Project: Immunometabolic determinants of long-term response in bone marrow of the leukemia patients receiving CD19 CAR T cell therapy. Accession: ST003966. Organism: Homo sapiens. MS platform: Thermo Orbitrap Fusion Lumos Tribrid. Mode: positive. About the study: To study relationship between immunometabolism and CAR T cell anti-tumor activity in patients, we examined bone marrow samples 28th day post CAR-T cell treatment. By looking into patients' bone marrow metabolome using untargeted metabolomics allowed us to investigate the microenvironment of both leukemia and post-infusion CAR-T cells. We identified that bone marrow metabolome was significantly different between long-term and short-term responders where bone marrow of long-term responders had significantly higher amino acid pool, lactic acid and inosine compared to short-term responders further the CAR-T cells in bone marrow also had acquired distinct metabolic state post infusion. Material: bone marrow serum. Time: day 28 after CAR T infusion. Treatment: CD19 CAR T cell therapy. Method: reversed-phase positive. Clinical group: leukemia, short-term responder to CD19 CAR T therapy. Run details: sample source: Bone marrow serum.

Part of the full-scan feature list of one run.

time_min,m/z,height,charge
1.20,296.0461,3.4e6,-
1.20,298.0431,1.2e6,-
1.20,357.0670,8.9e5,-
1.21,930.1888,2.1e6,-
1.21,353.0356,1.9e6,-
1.21,974.1528,1.7e6,1
1.21,943.1755,1.7e6,-
1.21,921.1941,1.5e6,-
1.21,645.1225,1.4e6,1
1.21,953.1737,1.1e6,-
1.22,651.1342,5.0e6,1
1.22,293.0827,4.1e6,-
1.22,607.1702,2.2e6,1
1.22,943.2246,1.5e6,1
1.22,585.1883,1.2e6,-
1.22,899.2588,8.8e5,-
1.23,116.0706,4.7e6,-
1.23,229.1185,4.0e6,1
1.23,338.0652,2.5e6,-
1.23,293.0620,9.3e5,-
1.24,359.0437,6.4e6,1
1.24,673.1162,2.0e6,1
1.24,347.0143,1.2e6,1
1.25,257.0744,2.4e6,-
1.25,356.0702,1.5e6,-
1.25,682.0634,1.3e6,-
1.25,279.0564,9.4e5,-
1.25,417.0024,9.4e5,-
1.25,390.9882,1.8e6,-
1.25,392.9850,1.7e6,-
1.25,376.9933,1.6e6,-
1.25,394.9830,1.2e6,-
1.25,339.0378,9.3e5,-
1.25,217.1047,8.8e5,-
1.26,359.0074,2.6e6,-
1.26,673.0695,2.3e6,1
1.26,647.1017,2.2e6,1
1.26,338.0167,1.5e6,-
1.26,965.1600,1.4e6,1
1.26,669.0836,1.1e6,-
1.27,358.9964,4.5e6,-
1.27,660.0819,2.6e6,1
1.27,952.1711,2.5e6,-
1.27,943.1770,2.2e6,1
1.27,651.0888,1.7e6,1
1.27,187.0366,9.6e5,-
1.28,930.1898,4.8e6,1
1.28,921.1952,4.5e6,1
1.28,187.0714,2.1e6,-
1.28,118.0862,1.6e6,-
1.28,585.1885,1.2e6,-
1.28,901.2368,1.0e6,-
1.28,609.1473,9.4e5,-
1.29,623.1354,3.1e6,1
1.29,331.0446,2.3e6,-
1.30,638.1000,4.3e6,1
1.30,177.0870,2.5e6,-
1.30,175.0314,1.6e6,-
1.30,114.0549,1.5e6,-
1.30,185.0421,1.5e6,-
1.30,130.0498,1.1e6,-
1.30,188.1282,1.0e6,-
1.30,159.0764,9.4e5,-
1.31,393.0020,9.8e5,-
1.31,143.0815,9.5e5,-
1.32,317.0559,2.8e6,1
1.32,166.0261,1.2e6,-
1.33,160.1332,6.9e6,1
1.33,293.1288,1.6e6,-
1.33,955.2010,1.2e6,1
1.34,629.1053,3.2e6,1
1.34,203.1754,1.0e6,-
1.34,153.1273,9.1e5,-
1.37,471.1385,6.3e6,1
1.37,587.2731,3.8e6,1
1.37,178.2878,2.1e6,-
1.37,596.2678,2.1e6,1
1.37,754.2341,1.9e6,1
1.38,462.1439,5.8e6,1
1.38,484.1258,3.0e6,1
1.38,302.0197,2.1e6,-
1.38,148.1184,2.1e6,-
1.38,763.2286,1.4e6,-
1.38,496.1494,1.2e6,-
1.38,349.0177,1.0e6,-
1.38,807.1455,1.0e6,1
1.38,493.1205,9.0e5,-
1.39,579.2230,1.8e6,1
1.40,454.0937,2.6e6,1
1.40,463.0884,2.0e6,-
1.40,269.1245,1.4e6,-
1.40,798.1509,9.3e5,1
1.41,203.1390,1.9e6,-
1.41,476.0755,1.4e6,-
1.41,125.9866,9.3e5,-
1.41,790.1009,9.0e5,-
1.42,186.1126,6.0e6,-
1.43,355.0251,6.8e6,1
1.43,219.0978,1.4e6,-
1.43,311.0356,1.3e6,-
